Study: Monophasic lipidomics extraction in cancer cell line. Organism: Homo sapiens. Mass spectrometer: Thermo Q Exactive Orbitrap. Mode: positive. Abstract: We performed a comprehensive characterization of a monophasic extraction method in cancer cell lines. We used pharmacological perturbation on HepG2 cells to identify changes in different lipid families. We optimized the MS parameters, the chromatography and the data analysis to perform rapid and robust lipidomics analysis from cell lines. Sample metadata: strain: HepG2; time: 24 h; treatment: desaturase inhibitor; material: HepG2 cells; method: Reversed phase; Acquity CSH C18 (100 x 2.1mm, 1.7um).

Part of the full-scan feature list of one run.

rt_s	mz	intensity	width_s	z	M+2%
628	892.6774	8.2e5	5	1	17
628	1021.5719	5.2e5	5	-	-
628	774.6019	4.4e5	10	-	-
628	650.5730	4.4e5	16	1	-
628	920.6363	4.3e5	9	1	-
628	870.6242	3.9e5	9	1	-
628	874.6327	3.6e5	4	-	-
628	600.5558	3.6e5	6	-	-
628	901.3885	3.4e5	5	-	-
628	627.5356	3.3e5	5	-	-
628	958.5907	3.2e5	8	1	-
628	612.1689	2.5e5	4	-	-
628	327.0084	2.5e5	78	-	-
628	646.5487	2.3e5	3	-	-
628	808.6658	4.8e6	5	-	-
628	595.5302	4.6e6	5	1	11
628	990.7445	2.0e6	5	1	27
628	1012.7260	8.7e5	5	1	19
628	646.6132	6.6e5	5	1	-
628	864.6371	5.8e5	9	1	-
628	820.6605	5.4e5	12	1	-
628	664.6214	4.8e5	5	1	-
628	666.6382	2.3e5	6	-	-
629	626.5710	1.1e6	6	1	-
629	968.6169	7.9e5	4	1	-
629	829.4307	5.5e5	5	1	-
629	1088.5743	3.0e5	3	-	-
629	1060.5757	2.7e5	4	1	-
629	1187.7489	2.6e5	5	1	-
629	698.5950	1.9e5	7	-	-
630	737.4706	2.9e6	6	1	11
630	667.5273	2.4e6	5	1	13
630	824.6159	1.9e6	4	1	-
630	688.5872	1.7e6	5	1	14
630	682.6347	1.5e6	7	1	12
630	848.6164	1.4e6	4	1	16
630	654.6049	1.2e6	6	1	-
630	653.5825	7.4e5	5	-	-
630	708.5877	6.2e5	5	1	-
630	927.4064	6.0e5	6	1	-
630	857.4277	5.9e5	6	1	-
630	866.6655	5.6e5	5	1	-
630	1182.7927	5.2e5	5	1	26
630	949.3902	4.9e5	6	1	-
630	693.5447	3.9e5	5	-	-
630	1165.7649	3.5e5	5	1	-
630	731.4522	2.7e5	6	-	-
630	756.5895	2.6e5	5	-	-
630	846.5952	2.6e5	4	1	-
630	626.5360	2.6e5	5	-	-
630	742.6209	2.5e5	8	-	-
630	683.5020	2.3e5	6	1	-
630	1069.3474	2.1e5	6	-	-
630	679.4841	2.0e5	6	-	-
631	800.6614	5.2e6	5	1	13
631	788.6190	1.2e6	29	-	-
631	964.7299	1.2e6	4	1	19
631	696.6504	5.1e5	8	1	-
631	668.6182	4.8e5	7	1	-
631	986.7107	4.8e5	5	1	-
631	300.1446	4.1e5	9	-	-
631	1047.3660	2.8e5	5	-	-
631	274.2740	2.5e5	10	-	-
631	311.2582	2.3e5	5	-	-
631	676.5883	2.1e5	6	-	-
631	1075.3654	2.0e5	8	-	-
631	798.6015	3.5e6	5	1	-
631	822.6426	3.4e6	4	1	-
631	782.6508	1.4e6	5	1	-
631	665.5827	1.3e6	6	1	-
631	868.6793	1.3e6	11	1	17
631	621.5453	1.3e6	7	1	10
631	820.5821	7.2e5	5	1	-
631	652.5878	4.9e5	7	-	-
631	942.6020	3.7e5	5	1	-
631	608.5990	3.6e5	5	1	-
631	768.5909	2.9e5	5	1	-
631	679.5989	2.8e5	6	-	-
631	955.4040	2.3e5	5	1	-
631	564.5721	2.2e5	4	1	-
631	734.6047	2.0e5	5	1	-
632	659.5011	2.5e6	7	1	14
632	714.6041	1.0e6	5	1	15
632	719.5610	3.6e5	5	-	-
632	940.5418	2.6e5	5	1	-
632	855.4468	2.2e5	6	-	-
633	582.5831	2.4e6	6	1	10
633	478.3899	1.9e6	120	1	6
633	763.4869	1.8e6	6	1	11
633	666.6056	8.7e5	7	1	-
633	680.6204	7.5e5	6	1	-
633	1002.7461	6.3e5	5	1	24
633	694.6352	3.0e5	6	1	-
633	953.4239	2.9e5	6	1	-
633	669.6866	2.8e5	5	1	-
633	526.4321	2.4e5	124	-	-
633	771.6382	2.3e5	4	-	-
633	552.5725	2.4e6	5	1	8
633	708.6510	1.2e6	6	1	14
633	883.4453	5.4e5	6	1	-
